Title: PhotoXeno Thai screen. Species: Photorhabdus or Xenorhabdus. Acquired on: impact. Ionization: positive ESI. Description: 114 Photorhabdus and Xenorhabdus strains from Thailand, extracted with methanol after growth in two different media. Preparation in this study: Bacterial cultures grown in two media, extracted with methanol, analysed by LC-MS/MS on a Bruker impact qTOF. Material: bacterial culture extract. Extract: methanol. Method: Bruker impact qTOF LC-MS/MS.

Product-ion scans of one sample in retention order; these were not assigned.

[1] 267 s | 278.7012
mz_array: [102.054, 107.048, 110.070, 116.070, 120.080, 121.082, 126.053, 128.070, 129.101, 130.050, 131.049, 136.075, 141.101, 142.040, 160.052, 166.086, 169.098, 183.149, 191.086, 192.093, 193.088, 203.085, 204.094, 204.138, 205.100, 206.104, 211.144, 217.133, 220.088, 221.092, 231.084, 235.112, 237.131, 270.158, 277.154, 278.705]
intensity_array: [6, 8, 8, 5, 35, 3, 4, 4, 9, 13, 5, 17, 13, 4, 6, 11, 16, 6, 6, 30, 7, 13, 4, 6, 17, 4, 7, 4, 100, 17, 5, 12, 4, 4, 4, 5]

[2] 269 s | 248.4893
mz_array: [95.059, 97.075, 98.059, 112.086, 114.102, 115.053, 115.086, 118.064, 126.102, 130.064, 130.097, 131.069, 132.080, 140.082, 142.064, 144.080, 146.059, 157.108, 158.085, 159.092, 160.094, 170.060, 171.064, 174.135, 183.149, 184.126, 185.103, 188.070, 189.074, 205.097, 214.151, 225.171, 233.159, 233.828, 242.197]
intensity_array: [5, 5, 3, 37, 6, 4, 25, 14, 10, 100, 5, 10, 21, 6, 11, 11, 28, 13, 4, 57, 6, 35, 4, 11, 10, 4, 4, 85, 9, 6, 17, 21, 53, 5, 16]

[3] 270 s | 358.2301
mz_array: [112.086, 115.085, 129.102, 130.065, 159.092, 185.103, 188.071, 197.164, 205.097, 225.170, 253.165, 254.169, 257.183, 265.195, 270.192, 288.203, 318.181, 349.721, 350.223, 350.724, 358.234]
intensity_array: [4, 3, 11, 3, 16, 3, 12, 5, 8, 5, 18, 3, 3, 3, 6, 5, 5, 81, 31, 6, 100]

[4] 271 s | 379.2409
mz_array: [112.086, 115.086, 126.102, 140.081, 159.092, 188.071, 205.097, 221.158, 230.165, 239.186, 253.166, 256.213, 263.203, 277.693, 283.224, 284.208, 286.206, 286.707, 287.208, 288.203, 301.234, 349.721, 362.220, 370.733, 379.246]
intensity_array: [2, 2, 4, 1, 7, 9, 3, 1, 4, 2, 2, 2, 1, 1, 1, 2, 35, 10, 2, 1, 2, 2, 1, 2, 100]

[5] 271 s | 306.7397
mz_array: [100.075, 114.090, 115.094, 142.086, 143.089, 171.149, 185.165, 188.176, 189.179, 199.144, 213.160, 214.163, 287.244, 301.259]
intensity_array: [4, 100, 6, 82, 6, 25, 21, 40, 3, 6, 45, 6, 9, 6]

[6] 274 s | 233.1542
mz_array: [98.059, 112.086, 115.053, 115.085, 118.064, 130.064, 132.080, 138.126, 140.081, 142.065, 144.081, 146.059, 157.108, 158.084, 159.091, 169.077, 170.060, 174.135, 183.149, 185.117, 188.070, 189.074, 205.096, 211.144, 225.171]
intensity_array: [8, 50, 4, 13, 14, 64, 30, 6, 9, 11, 11, 42, 44, 4, 100, 3, 26, 24, 17, 6, 82, 5, 5, 3, 17]

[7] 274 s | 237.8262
mz_array: [98.059, 112.086, 113.089, 115.053, 115.086, 118.064, 130.064, 131.068, 132.080, 138.127, 140.081, 142.064, 144.080, 146.059, 147.063, 157.108, 158.083, 158.112, 159.092, 160.095, 169.076, 170.060, 171.063, 174.135, 183.149, 185.117, 187.086, 188.070, 189.074, 205.097, 215.143, 218.147, 225.171, 226.174, 237.830]
intensity_array: [9, 45, 4, 4, 13, 16, 73, 5, 32, 8, 10, 12, 16, 46, 5, 53, 6, 4, 100, 13, 4, 32, 5, 28, 20, 3, 5, 98, 10, 6, 9, 3, 22, 4, 4]

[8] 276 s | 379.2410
mz_array: [112.086, 115.086, 126.102, 140.081, 159.092, 188.070, 205.097, 221.157, 230.165, 239.186, 253.166, 256.213, 263.203, 277.693, 283.223, 284.208, 286.205, 286.707, 287.208, 301.234, 349.721, 362.219, 370.732, 379.245]
intensity_array: [2, 1, 3, 1, 5, 7, 3, 1, 3, 2, 1, 2, 1, 1, 1, 2, 29, 9, 1, 1, 2, 1, 2, 100]

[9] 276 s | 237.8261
mz_array: [98.059, 112.086, 115.053, 115.085, 118.064, 130.065, 131.068, 132.080, 138.127, 140.081, 142.065, 144.080, 146.059, 147.063, 157.108, 158.084, 158.111, 159.092, 160.095, 170.060, 171.063, 174.134, 183.148, 185.118, 187.087, 188.070, 189.073, 205.097, 211.143, 215.143, 225.170]
intensity_array: [8, 44, 4, 10, 10, 57, 6, 28, 7, 7, 11, 12, 39, 4, 54, 4, 4, 100, 13, 27, 3, 27, 21, 4, 4, 94, 14, 5, 3, 6, 22]

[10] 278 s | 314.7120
mz_array: [114.090, 115.094, 142.086, 143.089, 150.129, 171.149, 185.165, 188.176, 196.133, 213.159, 214.163, 220.167, 227.175, 301.260]
intensity_array: [100, 6, 83, 6, 5, 5, 17, 20, 7, 36, 4, 4, 3, 8]

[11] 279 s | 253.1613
mz_array: [95.059, 97.075, 112.086, 114.102, 115.053, 115.086, 118.064, 126.102, 130.064, 130.097, 131.068, 132.080, 140.081, 142.064, 144.080, 146.059, 154.097, 159.091, 160.095, 170.060, 171.063, 185.103, 188.070, 188.150, 189.074, 197.165, 205.097, 221.159, 222.160, 225.170, 237.831, 238.165, 239.186]
intensity_array: [5, 7, 34, 7, 4, 27, 11, 39, 85, 6, 9, 20, 5, 10, 10, 32, 9, 65, 6, 33, 4, 4, 100, 38, 10, 4, 10, 30, 5, 10, 64, 27, 12]

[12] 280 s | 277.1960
mz_array: [97.075, 112.086, 115.085, 118.064, 120.081, 126.101, 129.102, 130.064, 131.067, 132.080, 159.090, 167.082, 181.170, 183.150, 188.071, 188.152, 190.076, 191.084, 192.094, 203.085, 204.093, 205.100, 212.146, 219.079, 220.088, 221.092, 221.159, 231.079, 235.112, 237.833, 238.166, 239.185, 256.215, 263.203, 263.704, 270.187]
intensity_array: [5, 13, 16, 4, 6, 12, 10, 11, 4, 4, 9, 4, 4, 6, 18, 4, 4, 5, 30, 10, 5, 15, 4, 5, 100, 9, 13, 5, 13, 6, 6, 13, 5, 14, 5, 4]

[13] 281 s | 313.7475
mz_array: [114.090, 115.094, 142.085, 143.089, 150.129, 171.149, 185.165, 188.175, 196.133, 213.159, 214.163, 220.167, 227.175, 301.260, 313.752]
intensity_array: [100, 6, 97, 7, 6, 6, 20, 27, 9, 46, 5, 6, 5, 11, 10]

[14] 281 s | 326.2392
mz_array: [100.075, 114.090, 115.094, 120.080, 128.070, 128.106, 131.129, 142.086, 150.129, 171.148, 185.165, 186.168, 187.144, 188.176, 196.133, 199.144, 213.161, 214.165, 230.198, 312.233, 326.244]
intensity_array: [18, 100, 7, 5, 3, 5, 5, 32, 6, 16, 23, 3, 4, 4, 9, 9, 26, 3, 8, 5, 14]

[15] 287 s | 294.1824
mz_array: [98.059, 112.086, 115.086, 118.064, 130.064, 131.068, 132.080, 138.066, 140.081, 142.065, 143.080, 144.080, 146.059, 157.108, 159.092, 160.095, 170.060, 175.119, 183.149, 185.103, 188.071, 189.074, 194.117, 205.097, 210.160, 211.144, 225.171, 226.174, 242.197, 253.166, 254.169, 270.192, 271.183, 288.203]
intensity_array: [3, 30, 11, 6, 32, 3, 11, 5, 6, 5, 5, 7, 26, 12, 45, 5, 10, 4, 11, 27, 90, 10, 5, 21, 3, 10, 32, 4, 6, 100, 14, 36, 19, 15]

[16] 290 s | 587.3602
mz_array: [102.054, 115.085, 116.069, 120.080, 166.086, 167.090, 169.133, 170.136, 181.097, 185.103, 197.128, 198.132, 199.108, 205.097, 209.092, 225.171, 229.118, 229.154, 253.166, 263.139, 264.142, 270.193, 288.203, 298.176, 318.181, 326.171, 327.173, 374.170, 391.197, 392.181, 393.185, 401.287, 423.224, 587.365]
intensity_array: [3, 4, 3, 12, 37, 4, 89, 9, 16, 4, 69, 6, 3, 5, 23, 3, 4, 4, 23, 100, 16, 7, 5, 5, 5, 71, 10, 10, 4, 12, 4, 8, 3, 87]

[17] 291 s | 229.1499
mz_array: [96.043, 96.063, 98.059, 103.028, 103.053, 105.071, 109.098, 111.049, 112.018, 113.106, 115.052, 116.067, 120.080, 121.082, 125.079, 130.063, 131.056, 133.082, 138.089, 139.096, 146.084, 148.078, 153.098, 155.062, 157.077, 169.134, 173.057, 180.099, 181.096, 182.097, 184.039, 184.099, 202.077, 210.104, 211.075, 211.109]
intensity_array: [9, 5, 19, 6, 45, 9, 4, 4, 5, 7, 4, 5, 100, 18, 9, 13, 4, 4, 18, 6, 5, 5, 4, 6, 5, 11, 6, 16, 9, 4, 4, 12, 8, 7, 4, 4]

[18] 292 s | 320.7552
mz_array: [103.122, 114.090, 115.094, 142.085, 143.089, 150.129, 185.165, 196.133, 202.191, 203.194, 213.159, 214.163, 220.168, 227.175, 315.275, 320.760]
intensity_array: [12, 96, 6, 100, 7, 5, 25, 8, 33, 4, 48, 6, 4, 6, 15, 19]

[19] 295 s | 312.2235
mz_array: [100.075, 100.110, 114.090, 115.094, 116.070, 120.080, 128.070, 129.101, 130.065, 142.086, 159.091, 171.148, 181.131, 185.164, 188.176, 196.133, 213.160]
intensity_array: [3, 4, 100, 6, 7, 9, 3, 4, 4, 35, 3, 6, 3, 12, 9, 4, 9]

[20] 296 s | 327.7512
mz_array: [98.058, 100.075, 102.055, 114.090, 116.070, 117.073, 120.065, 126.054, 141.101, 142.086, 149.100, 155.117, 171.150, 183.114, 183.149, 185.165, 186.167, 188.175, 195.113, 199.145, 200.139, 201.123, 213.160, 214.164, 228.134, 229.155, 230.197, 240.183, 308.195, 312.229, 325.187, 326.204, 326.246]
intensity_array: [5, 4, 4, 51, 100, 5, 15, 5, 5, 45, 7, 5, 20, 3, 4, 72, 9, 4, 5, 11, 14, 7, 38, 4, 5, 11, 12, 3, 6, 12, 5, 5, 15]

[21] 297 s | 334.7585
mz_array: [100.074, 114.090, 115.094, 131.128, 142.086, 143.089, 185.165, 186.168, 213.160, 214.164, 230.197, 326.245, 327.248, 334.763]
intensity_array: [4, 100, 6, 5, 87, 6, 43, 4, 48, 6, 17, 43, 8, 14]

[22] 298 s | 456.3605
mz_array: [98.059, 126.054, 141.139, 169.133, 170.136, 195.113, 197.128, 198.132, 225.160, 263.139, 264.142, 360.191, 361.195]
intensity_array: [19, 17, 3, 60, 6, 5, 52, 6, 3, 94, 12, 100, 16]

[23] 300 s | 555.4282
mz_array: [126.055, 155.118, 183.113, 195.113, 200.139, 228.134, 229.154, 230.158, 325.187, 326.207, 327.210]
intensity_array: [4, 4, 3, 3, 22, 7, 57, 7, 3, 100, 19]

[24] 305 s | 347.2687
mz_array: [112.086, 113.070, 115.086, 116.070, 118.068, 120.080, 127.086, 140.081, 142.097, 154.097, 155.081, 156.094, 157.108, 169.108, 183.149, 186.135, 197.103, 214.130, 215.133, 216.134, 217.133, 229.155, 230.158, 274.156, 294.157, 310.198, 311.183]
intensity_array: [37, 4, 4, 3, 4, 17, 13, 5, 45, 7, 17, 14, 15, 34, 6, 18, 26, 87, 9, 3, 13, 100, 14, 4, 4, 5, 16]

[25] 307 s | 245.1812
mz_array: [96.045, 96.080, 97.064, 98.059, 103.052, 105.069, 106.064, 110.062, 112.033, 112.086, 113.016, 115.054, 120.080, 126.132, 129.099, 130.062, 131.049, 132.100, 136.111, 143.120, 152.072, 154.072, 157.073, 161.073, 167.073, 170.060, 173.068, 174.078, 174.136, 177.066, 183.147, 187.069, 203.084, 203.119, 211.071, 225.171]
intensity_array: [12, 14, 31, 100, 20, 19, 16, 12, 13, 36, 11, 39, 84, 13, 19, 26, 17, 27, 11, 14, 12, 46, 17, 12, 12, 22, 13, 12, 11, 12, 13, 12, 18, 13, 14, 16]

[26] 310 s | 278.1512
mz_array: [120.082, 130.064, 130.086, 132.011, 132.072, 132.101, 141.102, 149.099, 155.118, 166.086, 168.106, 183.112, 188.073, 191.084, 192.094, 193.096, 194.116, 200.139, 201.141, 203.086, 204.092, 205.101, 206.104, 220.088, 221.091, 228.135, 229.156, 231.081, 233.038, 235.112, 263.141]
intensity_array: [7, 3, 3, 5, 4, 12, 14, 20, 5, 8, 4, 4, 3, 4, 36, 5, 6, 22, 3, 10, 7, 13, 4, 100, 15, 10, 5, 3, 11, 15, 5]

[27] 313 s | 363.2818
mz_array: [114.090, 115.093, 142.086, 143.089, 171.149, 185.165, 186.168, 188.176, 189.179, 196.133, 213.159, 214.163, 220.168, 227.175, 230.045, 287.244, 312.227, 326.244, 327.247, 363.286]
intensity_array: [78, 5, 100, 7, 9, 32, 3, 35, 4, 4, 58, 7, 4, 6, 4, 8, 4, 60, 10, 38]

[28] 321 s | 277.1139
mz_array: [98.059, 100.075, 103.053, 105.033, 118.064, 120.080, 121.083, 126.055, 130.065, 131.048, 132.010, 135.056, 141.103, 163.050, 166.086, 167.116, 171.150, 175.051, 182.118, 189.067, 190.076, 191.086, 192.093, 193.096, 197.128, 199.145, 200.142, 201.123, 202.077, 203.085, 204.093, 205.100, 220.088, 231.112, 235.113, 263.138]
intensity_array: [6, 5, 17, 7, 5, 100, 11, 5, 15, 4, 9, 6, 4, 17, 6, 5, 30, 7, 9, 5, 8, 40, 52, 5, 6, 9, 4, 9, 12, 24, 10, 8, 61, 27, 5, 7]

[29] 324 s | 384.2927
mz_array: [98.095, 100.074, 114.091, 116.070, 131.129, 137.046, 142.086, 143.089, 144.102, 171.149, 183.112, 185.165, 186.168, 188.176, 196.133, 199.144, 213.161, 214.163, 227.175, 229.098, 230.198, 245.114, 278.221, 278.722, 312.232, 326.244, 327.247, 329.266, 330.269, 384.297]
intensity_array: [4, 9, 55, 7, 5, 4, 60, 4, 8, 5, 3, 73, 6, 3, 9, 9, 70, 12, 4, 3, 5, 4, 12, 5, 6, 100, 19, 23, 5, 25]

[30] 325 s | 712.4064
mz_array: [112.086, 116.069, 120.080, 126.053, 141.101, 152.081, 153.102, 155.081, 180.077, 181.097, 183.124, 183.149, 195.123, 211.144, 213.124, 217.133, 223.119, 224.121, 229.154, 230.158, 292.177, 300.170, 320.172, 321.174, 326.206, 328.165, 397.224, 425.217, 439.245, 440.247, 456.271, 467.239, 599.329, 600.334, 695.390, 712.412]
intensity_array: [2, 1, 1, 1, 4, 1, 2, 1, 2, 2, 6, 1, 1, 1, 1, 2, 7, 1, 14, 2, 2, 1, 4, 1, 2, 1, 1, 1, 8, 3, 1, 2, 4, 1, 1, 100]

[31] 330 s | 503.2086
mz_array: [130.065, 159.091, 183.091, 184.076, 185.079, 188.070, 229.097, 230.100, 257.092, 283.144, 328.165, 503.214]
intensity_array: [9, 3, 11, 45, 6, 6, 100, 11, 3, 4, 4, 4]

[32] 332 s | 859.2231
mz_array: [116.068, 120.081, 126.053, 136.061, 137.062, 155.080, 159.092, 183.150, 211.143, 213.126, 217.116, 217.135, 229.099, 229.155, 230.156, 244.130, 245.131, 326.208, 348.071, 349.072, 360.191, 410.026, 427.251, 530.297, 537.231, 540.034, 541.038, 556.224, 589.263, 859.226]
intensity_array: [5, 4, 3, 65, 3, 4, 3, 5, 4, 5, 4, 3, 4, 35, 4, 12, 4, 3, 100, 16, 8, 5, 5, 7, 4, 10, 4, 3, 3, 6]

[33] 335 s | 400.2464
mz_array: [109.075, 112.085, 115.086, 116.070, 127.086, 129.102, 130.064, 132.081, 159.092, 168.112, 188.070, 196.108, 205.097, 213.134, 229.154, 242.164, 251.170, 253.165, 288.203, 298.219, 307.211, 307.712, 308.214, 318.180, 343.245, 370.727, 400.250]
intensity_array: [3, 1, 1, 2, 1, 1, 1, 1, 4, 1, 5, 2, 4, 3, 1, 1, 3, 2, 1, 1, 27, 7, 2, 1, 1, 1, 100]

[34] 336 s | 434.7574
mz_array: [116.070, 159.092, 188.071, 205.097, 215.140, 229.155, 305.213, 305.714, 341.706, 343.223, 343.724, 389.740, 398.253, 398.755, 399.258, 412.766, 413.267, 414.248, 414.750, 420.249, 420.749, 426.249, 426.750, 427.252, 434.762]
intensity_array: [5, 4, 7, 4, 6, 6, 13, 5, 5, 4, 3, 4, 100, 43, 11, 7, 3, 7, 4, 11, 6, 56, 28, 8, 6]

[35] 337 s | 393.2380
mz_array: [114.091, 116.069, 120.080, 142.086, 149.023, 159.092, 181.132, 185.165, 188.071, 189.073, 205.097, 213.160, 222.137, 223.180, 229.154, 267.170, 299.214, 300.203, 300.705, 309.144, 318.701, 326.244, 327.247, 341.705, 342.207, 342.707, 343.280, 348.720, 351.664, 353.771, 362.718, 375.767, 384.712, 385.216, 385.715, 393.242]
intensity_array: [18, 26, 10, 28, 12, 32, 16, 9, 27, 9, 17, 18, 8, 11, 12, 8, 13, 31, 11, 8, 9, 45, 8, 44, 13, 8, 18, 10, 8, 17, 15, 9, 61, 24, 12, 100]

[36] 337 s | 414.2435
mz_array: [110.060, 114.091, 116.070, 120.081, 126.090, 128.070, 129.102, 130.066, 142.086, 146.080, 149.023, 159.091, 188.070, 205.098, 213.159, 220.166, 229.155, 244.128, 245.135, 250.118, 263.141, 270.190, 283.127, 299.214, 299.716, 321.207, 321.707, 322.215, 326.243, 327.249, 361.704, 362.729, 392.253, 392.756, 393.255, 414.249]
intensity_array: [5, 9, 39, 5, 4, 4, 8, 4, 8, 4, 5, 12, 16, 9, 7, 4, 20, 7, 4, 4, 4, 5, 5, 29, 6, 6, 8, 4, 19, 5, 4, 10, 100, 49, 13, 51]

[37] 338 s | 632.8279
mz_array: [116.070, 147.075, 155.082, 183.149, 211.144, 213.123, 217.134, 227.102, 229.155, 230.113, 230.158, 244.129, 245.132, 263.140, 264.142, 312.192, 326.208, 326.241, 327.210, 337.224, 357.214, 360.191, 361.195, 362.196, 365.219, 366.219, 375.200, 379.244, 389.185, 530.297, 609.338, 610.340, 618.349, 629.363, 630.359, 632.836]
intensity_array: [8, 12, 4, 4, 4, 17, 11, 3, 28, 10, 6, 100, 14, 10, 4, 5, 19, 3, 4, 8, 4, 82, 24, 3, 10, 3, 4, 4, 4, 5, 18, 6, 5, 7, 3, 3]

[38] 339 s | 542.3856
mz_array: [114.090, 116.070, 142.086, 159.091, 183.149, 184.153, 185.165, 186.168, 211.144, 213.160, 214.162, 215.139, 216.142, 229.154, 230.157, 244.129, 326.244, 327.247, 328.222, 427.254, 538.360, 539.363, 540.367]
intensity_array: [4, 11, 7, 4, 13, 3, 21, 3, 21, 40, 6, 56, 7, 27, 4, 5, 100, 17, 5, 5, 4, 4, 3]

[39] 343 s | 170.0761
mz_array: [95.058, 97.009, 97.064, 97.993, 98.059, 99.066, 100.075, 101.024, 101.076, 103.053, 105.043, 107.084, 109.026, 109.063, 109.993, 110.060, 111.043, 111.061, 111.079, 112.047, 113.962, 120.079, 121.074, 124.075, 128.069, 129.073, 132.073, 134.096, 139.073, 142.066, 145.080, 146.056, 153.088, 154.076, 167.107, 168.072]
intensity_array: [7, 7, 7, 9, 19, 13, 93, 8, 18, 12, 14, 40, 7, 13, 10, 59, 100, 15, 8, 12, 10, 18, 15, 11, 38, 11, 7, 12, 8, 11, 14, 9, 36, 9, 15, 9]

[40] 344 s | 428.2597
mz_array: [116.070, 126.102, 159.092, 188.070, 205.097, 229.154, 292.206, 292.707, 313.229, 313.730, 348.714, 379.245, 385.245, 385.746, 386.247, 406.269, 406.771, 407.271, 428.263]
intensity_array: [6, 3, 6, 8, 3, 5, 14, 4, 19, 5, 5, 3, 100, 50, 13, 97, 46, 12, 11]
